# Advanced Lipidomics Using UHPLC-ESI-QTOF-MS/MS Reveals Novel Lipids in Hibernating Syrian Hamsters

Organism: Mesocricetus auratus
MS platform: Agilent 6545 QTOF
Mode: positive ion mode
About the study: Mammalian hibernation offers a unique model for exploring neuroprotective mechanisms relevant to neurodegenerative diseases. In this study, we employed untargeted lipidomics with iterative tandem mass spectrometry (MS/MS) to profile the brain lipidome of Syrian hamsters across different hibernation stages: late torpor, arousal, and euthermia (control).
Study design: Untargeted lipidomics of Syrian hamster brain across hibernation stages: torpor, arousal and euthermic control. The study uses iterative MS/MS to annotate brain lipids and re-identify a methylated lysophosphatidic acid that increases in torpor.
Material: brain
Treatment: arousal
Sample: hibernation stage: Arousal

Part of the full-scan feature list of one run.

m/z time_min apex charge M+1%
461.286 3.07 2.4e3 - -
297.082 3.07 1.3e3 - -
445.120 3.07 9.6e2 - -
375.097 3.07 9.4e2 - -
207.032 3.07 8.6e2 - -
141.114 3.07 8.4e2 - -
460.281 3.08 1.5e3 - -
482.262 3.08 7.9e2 - -
240.153 3.08 5.4e2 - -
465.331 3.08 5.1e2 - -
171.138 3.12 5.3e2 - -
440.315 3.13 5.1e2 - -
673.528 3.15 5.2e2 - -
507.327 3.15 4.8e2 - -
286.274 3.17 1.8e3 - -
506.323 3.17 7.4e2 - -
358.343 3.18 1.9e3 - -
628.499 3.18 1.7e3 - -
400.293 3.18 8.7e2 - -
501.383 3.18 7.3e2 - -
322.271 3.18 5.1e2 - -
486.295 3.22 3.9e3 1 35
508.277 3.22 2.3e3 1 36
435.284 3.22 1.4e3 - -
528.435 3.22 5.9e2 - -
463.316 3.23 9.7e2 - -
381.340 3.23 6.0e2 - -
416.346 3.25 9.0e2 - -
546.354 3.27 9.0e2 - -
466.367 3.27 7.0e2 - -
395.305 3.28 1.5e3 - -
409.320 3.28 1.4e3 1 30
409.231 3.28 6.4e2 - -
427.304 3.30 9.2e2 - -
327.227 3.30 6.2e2 - -
383.329 3.30 5.5e2 - -
541.451 3.32 1.3e3 - -
422.349 3.32 5.4e2 - -
559.395 3.32 5.3e2 - -
689.522 3.32 4.9e2 - -
